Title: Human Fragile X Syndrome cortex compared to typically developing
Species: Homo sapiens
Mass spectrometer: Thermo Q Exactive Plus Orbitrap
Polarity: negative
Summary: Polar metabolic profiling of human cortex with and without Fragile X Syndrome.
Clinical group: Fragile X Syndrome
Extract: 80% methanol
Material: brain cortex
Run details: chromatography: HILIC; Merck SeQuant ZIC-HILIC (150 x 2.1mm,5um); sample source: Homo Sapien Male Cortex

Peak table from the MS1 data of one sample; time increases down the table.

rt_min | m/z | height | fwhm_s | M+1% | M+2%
1.47 | 123.901 | 4.1e4 | 25 | - | -
1.47 | 823.546 | 4.0e4 | 12 | - | -
1.47 | 758.419 | 3.7e4 | 10 | - | -
1.47 | 860.595 | 3.3e4 | 10 | - | -
1.47 | 561.380 | 1.6e5 | 16 | 33 | 9
1.47 | 656.883 | 5.5e4 | 13 | 42 | -
1.47 | 379.753 | 5.1e4 | 12 | - | -
1.47 | 376.252 | 3.3e4 | 22 | - | -
1.49 | 892.620 | 3.6e5 | 15 | 55 | 23
1.49 | 902.642 | 2.5e5 | 15 | 55 | -
1.49 | 918.635 | 1.5e5 | 17 | 61 | -
1.49 | 239.060 | 1.3e5 | 26 | - | -
1.49 | 932.652 | 1.1e5 | 16 | 58 | -
1.49 | 394.772 | 1.1e5 | 12 | - | -
1.49 | 916.658 | 1.1e5 | 15 | 78 | -
1.49 | 784.939 | 8.2e4 | 9 | - | -
1.49 | 311.296 | 8.1e4 | 22 | 23 | -
1.49 | 313.079 | 6.9e4 | 15 | 11 | -
1.49 | 802.441 | 6.3e4 | 12 | 152 | -
1.49 | 489.606 | 5.1e4 | 7 | - | -
1.49 | 871.475 | 4.7e4 | 6 | - | -
1.49 | 817.581 | 4.3e4 | 12 | - | -
1.50 | 457.247 | 3.9e4 | 10 | 56 | -
1.52 | 770.925 | 1.4e5 | 9 | 81 | -
1.52 | 87.329 | 1.2e5 | 10 | - | -
1.52 | 775.953 | 1.2e5 | 9 | 69 | -
1.52 | 85.772 | 1.1e5 | 9 | - | -
1.52 | 816.457 | 1.0e5 | 12 | 80 | -
1.52 | 87.385 | 1.0e5 | 10 | - | -
1.52 | 85.828 | 8.7e4 | 9 | - | -
1.52 | 762.946 | 7.9e4 | 10 | 85 | -
1.52 | 81.658 | 7.6e4 | 9 | - | -
1.52 | 779.442 | 6.8e4 | 9 | - | -
1.52 | 733.907 | 6.6e4 | 7 | 122 | -
1.52 | 720.899 | 6.4e4 | 6 | - | -
1.52 | 81.714 | 5.2e4 | 9 | - | -
1.52 | 778.940 | 4.4e4 | 10 | - | -
1.52 | 87.441 | 4.2e4 | 7 | - | -
1.52 | 85.883 | 3.5e4 | 6 | - | -
1.52 | 340.203 | 1.8e5 | 23 | 19 | 5
1.52 | 358.242 | 1.5e5 | 22 | - | -
1.52 | 381.232 | 4.2e4 | 19 | - | -
1.52 | 342.248 | 3.8e4 | 19 | - | -
1.52 | 341.196 | 3.6e4 | 35 | 25 | -
1.54 | 91.029 | 1.9e5 | 7 | - | -
1.54 | 864.486 | 9.1e4 | 7 | 99 | -
1.54 | 225.089 | 4.7e4 | 9 | - | -
1.54 | 566.977 | 4.0e4 | 4 | - | -
1.54 | 137.035 | 3.4e4 | 9 | - | -
1.55 | 307.195 | 7.7e4 | 16 | 21 | -
1.55 | 686.422 | 4.7e4 | 19 | 41 | -
1.57 | 952.501 | 3.8e5 | 12 | 109 | -
1.57 | 103.556 | 3.5e5 | 12 | - | -
1.57 | 938.485 | 1.9e5 | 9 | 78 | -
1.57 | 799.964 | 1.2e5 | 16 | 92 | -
1.57 | 103.555 | 1.1e5 | 6 | - | -
1.57 | 103.667 | 6.6e4 | 13 | - | -
1.57 | 146.035 | 5.3e4 | 17 | - | -
1.57 | 785.441 | 4.6e4 | 10 | - | -
1.57 | 94.498 | 4.1e4 | 9 | - | -
1.57 | 94.554 | 4.0e4 | 7 | - | -
1.57 | 803.445 | 3.6e4 | 10 | - | -
1.57 | 255.215 | 3.5e4 | 7 | - | -
1.57 | 134.071 | 3.4e4 | 7 | - | -
1.57 | 321.211 | 1.1e5 | 22 | - | -
1.57 | 337.206 | 9.2e4 | 17 | 13 | -
1.57 | 297.047 | 3.7e4 | 17 | - | -
1.57 | 359.246 | 3.3e4 | 22 | - | -
1.59 | 130.040 | 2.4e5 | 31 | - | -
1.59 | 103.500 | 2.2e5 | 6 | - | -
1.59 | 269.249 | 2.1e5 | 28 | 22 | -
1.59 | 279.164 | 1.6e5 | 16 | 17 | -
1.59 | 397.227 | 1.1e5 | 20 | 20 | -
1.59 | 939.993 | 8.1e4 | 9 | - | -
1.59 | 309.154 | 7.2e4 | 13 | - | -
1.59 | 172.062 | 6.9e4 | 17 | - | -
1.60 | 299.149 | 9.0e4 | 14 | - | -
1.60 | 255.244 | 7.3e4 | 8 | - | -
1.60 | 532.277 | 4.4e4 | 22 | - | -
1.60 | 335.190 | 3.7e4 | 19 | - | -
1.60 | 295.175 | 3.4e4 | 17 | - | -
1.60 | 526.306 | 3.4e4 | 26 | - | -
1.62 | 959.526 | 1.7e5 | 14 | 59 | -
1.62 | 958.519 | 1.2e5 | 14 | - | -
1.62 | 507.273 | 9.5e4 | 17 | 30 | -
1.62 | 925.995 | 8.7e4 | 16 | - | -
1.62 | 327.180 | 8.6e4 | 23 | - | -
1.62 | 973.037 | 8.0e4 | 17 | 81 | -
1.62 | 295.137 | 6.5e4 | 16 | - | -
1.62 | 303.233 | 6.5e4 | 14 | 18 | -
1.62 | 303.200 | 6.2e4 | 17 | - | -
1.62 | 640.401 | 5.9e4 | 16 | 39 | -
1.62 | 441.253 | 5.5e4 | 18 | - | -
1.62 | 255.088 | 3.8e4 | 14 | - | -
1.62 | 309.174 | 3.6e5 | 16 | 14 | -
1.62 | 337.133 | 1.7e5 | 13 | 16 | -
1.62 | 342.265 | 1.0e5 | 19 | - | -
1.62 | 323.190 | 4.9e4 | 19 | - | -
1.64 | 509.289 | 3.8e5 | 22 | 29 | -
1.64 | 930.489 | 3.7e5 | 12 | 79 | -
